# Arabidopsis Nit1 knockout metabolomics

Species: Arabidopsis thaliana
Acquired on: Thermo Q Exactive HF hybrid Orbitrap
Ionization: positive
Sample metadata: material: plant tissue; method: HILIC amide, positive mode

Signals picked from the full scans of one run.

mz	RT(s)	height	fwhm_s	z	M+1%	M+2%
213.1237	464	3.0e6	7	1	11	-
146.0807	464	2.6e6	3	-	-	-
328.1606	464	2.0e6	5	1	13	-
118.0653	464	1.8e6	4	-	-	-
252.1081	464	1.8e6	4	1	10	-
349.0902	464	1.7e6	4	1	15	-
286.0326	464	8.5e5	2	-	-	-
341.0848	464	1.6e6	2	1	13	-
388.1818	464	1.1e6	4	1	27	-
226.1917	464	9.9e5	3	-	-	-
98.0602	465	7.7e6	11	1	5	-
335.1637	465	1.2e6	3	1	18	-
262.0384	465	9.3e5	2	-	-	-
227.0642	465	9.2e5	3	-	-	-
164.0919	465	8.7e5	6	-	-	-
205.1186	466	3.9e6	3	1	10	-
363.1669	466	1.7e6	3	1	23	-
266.0519	466	1.1e6	3	-	-	-
176.1284	466	8.9e5	9	-	-	-
231.0982	466	8.6e5	8	-	-	-
234.0435	466	2.4e6	3	1	9	-
352.1478	466	1.2e6	3	-	-	-
240.1710	467	6.4e6	3	1	12	-
202.0713	467	2.2e6	4	1	9	-
162.1126	467	1.8e6	2	-	-	-
400.1469	467	1.5e6	3	1	13	-
240.0272	467	1.4e6	3	1	14	-
554.1280	467	1.4e6	2	-	-	-
224.0532	467	1.3e6	3	-	-	-
244.1296	467	1.3e6	2	-	-	-
185.1651	467	1.1e6	5	1	13	-
365.0855	467	1.1e6	7	-	-	-
114.0552	467	9.8e5	4	-	-	-
538.1538	467	8.8e5	2	-	-	-
146.0580	467	8.6e5	4	-	-	-
231.1706	468	4.6e6	2	1	10	-
224.0768	468	4.5e6	3	1	8	-
132.0656	468	2.6e6	4	-	-	-
275.1241	468	9.6e5	3	-	-	-
272.1246	468	9.3e5	3	-	-	-
176.0556	468	2.9e6	2	-	-	-
198.0377	468	2.1e6	2	-	-	-
214.0117	468	1.8e6	2	-	-	-
287.0378	468	1.5e6	2	-	-	-
124.0393	468	1.2e6	2	-	-	-
81.0449	468	1.1e6	3	-	-	-
335.1316	469	1.1e6	3	-	-	-
220.1182	469	7.2e6	3	1	10	-
187.1080	469	3.4e6	2	1	21	-
254.0697	469	9.1e5	3	-	-	-
280.0666	469	8.6e5	2	-	-	-
129.0660	469	3.1e6	2	1	6	-
449.1061	469	2.6e6	4	1	16	-
433.1313	469	2.1e6	4	1	21	-
428.1768	470	4.4e6	3	1	17	7
295.1404	470	3.1e6	4	1	12	-
323.1639	470	2.3e6	3	1	15	-
67.5228	470	2.1e6	3	-	-	-
344.1921	470	1.5e6	4	1	18	-
137.0810	470	1.5e6	5	-	-	-
403.1981	470	1.3e6	3	1	26	-
67.5240	470	1.2e6	3	-	-	-
299.1340	470	1.0e6	4	-	-	-
235.1114	470	4.7e6	3	-	-	-
243.1819	470	1.2e6	3	-	-	-
101.0599	470	1.1e6	5	-	-	-
86.0602	471	4.6e6	3	1	4	-
261.1085	471	4.4e6	4	1	13	-
516.2307	471	1.6e6	4	1	23	-
64.0190	471	1.1e6	3	-	-	-
100.0758	472	7.4e6	8	-	-	-
190.1440	472	2.2e6	9	-	-	-
175.1080	472	1.3e6	5	-	-	-
294.1011	472	1.2e6	3	-	-	-
418.1350	472	8.8e5	4	-	-	-
118.0653	472	1.8e6	5	-	-	-
247.0928	472	9.3e5	2	-	-	-
349.1723	472	8.9e5	3	-	-	-
120.0657	473	1.2e6	3	-	-	-
464.2875	473	7.4e6	2	1	27	-
169.0973	473	3.9e6	7	-	-	-
236.1132	473	3.6e6	5	1	10	-
355.1141	473	2.7e6	3	1	20	-
302.1715	473	1.8e6	3	1	12	-
245.1501	473	1.1e6	4	-	-	-
138.0551	473	1.1e6	3	-	-	-
158.0813	473	8.8e5	4	-	-	-
431.1852	474	4.6e6	5	1	24	5
292.2023	474	3.4e6	6	1	18	-
61.0401	474	2.1e6	4	-	-	-
148.0969	474	1.9e6	6	-	-	-
98.0602	474	1.9e6	3	-	-	-
150.0763	474	1.5e6	3	-	-	-
227.1393	474	1.4e6	3	-	-	-
245.1631	474	1.3e6	4	-	-	-
300.1082	474	1.3e6	3	1	18	-
61.0411	474	1.1e6	3	-	-	-
276.1743	474	1.0e6	3	-	-	-
206.1654	474	9.0e5	3	-	-	-
112.0996	474	2.7e6	2	-	-	-
194.1542	474	1.3e6	48	-	-	-
362.0865	474	1.2e6	3	1	23	-
254.2229	474	1.0e6	3	-	-	-
220.1182	474	7.8e6	3	1	11	-
247.1291	474	2.2e6	3	1	14	-
259.0217	474	1.3e6	4	-	-	-
243.0479	474	1.2e6	4	1	7	-
204.0870	475	5.9e6	2	1	10	-
261.1449	475	2.5e6	2	1	8	-
228.1080	475	1.4e6	5	-	-	-
129.0547	475	9.3e5	5	-	-	-
88.0758	475	6.9e6	2	-	-	-
249.0374	475	6.8e6	3	1	6	7
230.1027	475	5.5e6	2	1	8	-
180.0691	475	4.8e6	4	1	7	5
166.0535	475	3.1e6	2	-	-	-
529.2222	475	3.1e6	3	1	28	-
193.0710	475	2.8e6	5	1	10	-
219.1342	475	2.3e6	4	1	13	-
406.1148	475	2.1e6	2	1	11	-
149.0269	475	1.8e6	2	-	-	-
422.0886	475	1.6e6	2	-	-	-
348.1406	475	1.4e6	3	-	-	-
230.1866	475	1.2e6	8	1	15	-
162.0956	476	3.1e6	3	1	10	-
234.1087	476	2.0e6	3	-	-	-
308.1343	476	1.5e6	3	-	-	-
118.0653	476	1.7e6	6	-	-	-
74.0965	477	3.2e6	15	-	-	-
93.0736	477	1.8e6	3	-	-	-
88.0758	477	5.6e6	2	-	-	-
258.1452	477	4.6e6	4	1	13	-
269.1843	477	4.0e6	2	-	-	-
515.2607	477	3.0e6	3	1	29	-
132.0768	477	2.1e6	3	-	-	-
375.1150	477	2.1e6	3	1	15	-
72.0445	477	1.5e6	3	-	-	-
227.1142	477	1.1e6	3	-	-	-
605.2053	477	1.1e6	2	-	-	-
110.0272	477	8.8e5	3	-	-	-
100.0759	477	6.8e6	2	-	-	-
136.0928	477	3.2e6	3	-	-	-
323.1243	477	1.7e6	3	1	21	-
254.0695	478	1.1e6	3	-	-	-
212.1032	478	1.0e6	3	-	-	-
86.0601	478	3.8e6	2	-	-	-
235.1114	478	3.6e6	5	-	-	-
233.1134	478	2.8e6	4	-	-	-
388.1818	478	1.7e6	5	-	-	-
553.1440	478	1.3e6	3	1	18	-
147.0224	478	1.0e6	5	-	-	-
136.0993	479	7.7e6	3	1	14	-
118.0864	479	4.0e6	15	-	-	-
206.0848	479	2.9e6	3	-	-	-
365.1825	479	2.5e6	3	1	16	-
286.1765	479	2.0e6	4	-	-	-
241.0744	479	2.0e6	9	1	19	-
91.0521	479	1.5e6	3	-	-	-
349.1112	479	1.3e6	3	-	-	-
131.0817	479	1.2e6	3	-	-	-
196.0642	479	1.2e6	6	-	-	-
114.0551	479	1.1e6	8	-	-	-
353.1349	479	1.1e6	3	-	-	-
206.0664	479	1.0e6	2	-	-	-
218.1270	479	9.8e5	3	-	-	-
246.1453	479	9.4e5	3	-	-	-
300.1294	479	7.7e6	4	1	14	-
303.1379	479	1.6e6	3	1	10	-
453.2245	479	9.6e5	3	2	57	-
285.1118	479	9.5e5	4	-	-	-
332.1456	480	4.8e6	3	1	13	-
337.1399	480	3.8e6	3	1	14	-
436.1456	480	3.3e6	3	1	22	-
265.0680	480	1.5e6	3	-	-	-
366.1698	480	1.3e6	3	1	12	-
198.0876	480	6.0e6	3	1	8	7
173.0560	480	2.0e6	6	1	6	-
259.1406	480	2.0e6	3	1	13	-
419.1123	480	1.9e6	2	1	13	-
262.1290	480	1.8e6	6	-	-	-
397.1540	480	1.6e6	3	-	-	-
260.1609	480	1.5e6	3	-	-	-
258.0977	480	1.4e6	3	-	-	-
357.2138	480	1.2e6	3	-	-	-
125.0235	480	8.7e5	2	-	-	-
266.1602	480	4.2e6	3	1	13	-
194.1026	481	6.6e6	6	1	9	-
129.1023	481	2.3e6	14	1	7	-
261.1271	481	2.3e6	3	-	-	-
407.0777	481	1.2e6	3	-	-	-
187.1080	481	1.0e6	6	-	-	-
391.1038	481	9.6e5	3	-	-	-
176.0920	481	7.1e6	6	1	8	-
120.0657	481	4.1e6	2	1	6	-
203.1029	481	2.1e6	4	-	-	-
294.1189	481	1.4e6	4	-	-	-
319.1004	481	1.1e6	3	-	-	-
541.1827	482	2.2e6	3	1	24	14
275.1241	482	6.6e6	3	1	12	-
88.0758	483	5.5e6	8	-	-	-
